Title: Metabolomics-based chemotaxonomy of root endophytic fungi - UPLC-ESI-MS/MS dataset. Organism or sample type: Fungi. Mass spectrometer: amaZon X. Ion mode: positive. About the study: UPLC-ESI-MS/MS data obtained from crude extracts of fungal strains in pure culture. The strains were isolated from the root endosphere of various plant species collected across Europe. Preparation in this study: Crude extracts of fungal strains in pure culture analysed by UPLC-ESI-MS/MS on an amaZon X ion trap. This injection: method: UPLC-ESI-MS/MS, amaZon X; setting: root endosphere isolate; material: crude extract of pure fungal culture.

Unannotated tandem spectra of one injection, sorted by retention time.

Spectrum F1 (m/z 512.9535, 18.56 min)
strong (>30%): 491.529 491.978 493.829 494.403 511.218
medium (5-30%): 455.139 465.882 466.849 472.338 474.028 485.397 486.317 486.857 488.432 489.689 490.825 492.531 492.861 495.060 495.557 504.471 506.198

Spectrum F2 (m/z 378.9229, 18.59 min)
strong (>30%): 251.076 278.903 320.806 332.898 334.130
medium (5-30%): 211.917 240.816 252.124 256.944 269.022 290.209 298.142 304.852 305.780 306.933 307.178 321.399 323.250 334.852 341.397 351.918 367.836

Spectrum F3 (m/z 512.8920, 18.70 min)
strong (>30%): 244.998 455.309 465.747 467.840 468.787 472.892 485.770 486.973 487.970 491.375 491.746 492.237 493.365 493.809 494.551 495.042 495.487 505.735 506.281 509.048 511.250
medium (5-30%): 450.850

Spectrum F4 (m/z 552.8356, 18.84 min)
strong (>30%): 361.895 455.130 491.951 494.100 533.112
medium (5-30%): 418.929 441.151 453.105 454.175 472.820 491.392 492.527 493.659 494.840 495.160 505.873 510.042 523.115 525.231 542.117 544.056 549.399

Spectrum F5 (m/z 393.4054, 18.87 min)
strong (>30%): 251.101 268.175 334.116 347.892 352.910 376.253 377.215
medium (5-30%): 148.969 171.063 244.905 265.069 267.201 269.242 323.191 328.053 336.241 348.951 350.152 351.837 364.840 375.340 379.928

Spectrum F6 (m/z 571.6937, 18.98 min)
strong (>30%): 362.887 470.017 513.671 525.749 526.739 527.694 531.851
medium (5-30%): 361.811 379.989 472.895 507.139 507.718 508.072 512.366 524.765 526.085 529.953 531.263 535.491 539.847 544.524 553.735

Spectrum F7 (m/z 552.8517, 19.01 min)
strong (>30%): 361.872 474.105 474.740 479.803 490.565 491.217 491.867 495.745 504.210 511.866 523.159 523.597 528.708 534.290
medium (5-30%): 371.182 489.763 494.034 497.014 520.087 529.871 532.777 535.581

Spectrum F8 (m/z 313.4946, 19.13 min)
strong (>30%): 257.311 291.678
medium (5-30%): 108.958 117.052 141.080 149.084 173.138 201.084 204.898 224.996 229.054 239.150 254.959 267.178 292.740 295.865 311.334
weak (<5%): 124.048

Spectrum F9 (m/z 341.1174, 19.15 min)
strong (>30%): 123.120 247.209 265.181 283.084 285.251 286.302 295.710 296.242 311.240 321.866 322.059 322.959
medium (5-30%): 102.990 201.179 207.086 208.958 240.177 266.303 293.848 303.333 325.991 329.053

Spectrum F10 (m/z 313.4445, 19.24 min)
strong (>30%): 109.133 257.146
medium (5-30%): 111.076 124.147 149.084 181.114 195.178 201.083 212.802 258.303 267.272 271.239 272.240 289.091 294.774 296.271 308.741 310.866 311.335
weak (<5%): 125.054

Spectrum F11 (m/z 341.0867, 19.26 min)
strong (>30%): 109.115 111.053 123.084 142.147 195.146 233.928 237.240 251.178 283.125 285.194 323.241
medium (5-30%): 107.146 177.147 199.116 246.991 247.248 265.178 281.303 295.834 297.116 323.772 324.210

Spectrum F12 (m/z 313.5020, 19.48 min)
strong (>30%): 105.116 119.147 126.897 173.176 182.177 195.115 239.112 251.115 257.155 282.178
medium (5-30%): 118.082 123.147 172.222 294.208 295.135 305.048

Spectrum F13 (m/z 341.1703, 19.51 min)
strong (>30%): 285.204
medium (5-30%): 120.958 124.849 165.210 265.210 283.178 284.270 285.959 294.741 313.772 328.865
weak (<5%): 116.990 137.022 145.054 151.020 157.173 241.207 254.239 277.834 314.990 319.302 324.959

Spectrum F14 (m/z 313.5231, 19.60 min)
strong (>30%): 109.141 173.171 257.288 297.820 299.205
medium (5-30%): 103.084 123.055 125.118 151.084 158.988 179.146 187.052 193.990 221.147 239.220 253.130 268.898 280.179 297.239 309.240
weak (<5%): 112.019 289.737

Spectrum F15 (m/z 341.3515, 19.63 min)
strong (>30%): 127.116 173.022 227.960 294.242 294.915 295.871 299.897 322.933
medium (5-30%): 145.085 151.176 177.990 215.147 217.115 244.115 265.147 269.115 298.990 304.146 320.115 320.771 321.772 323.090
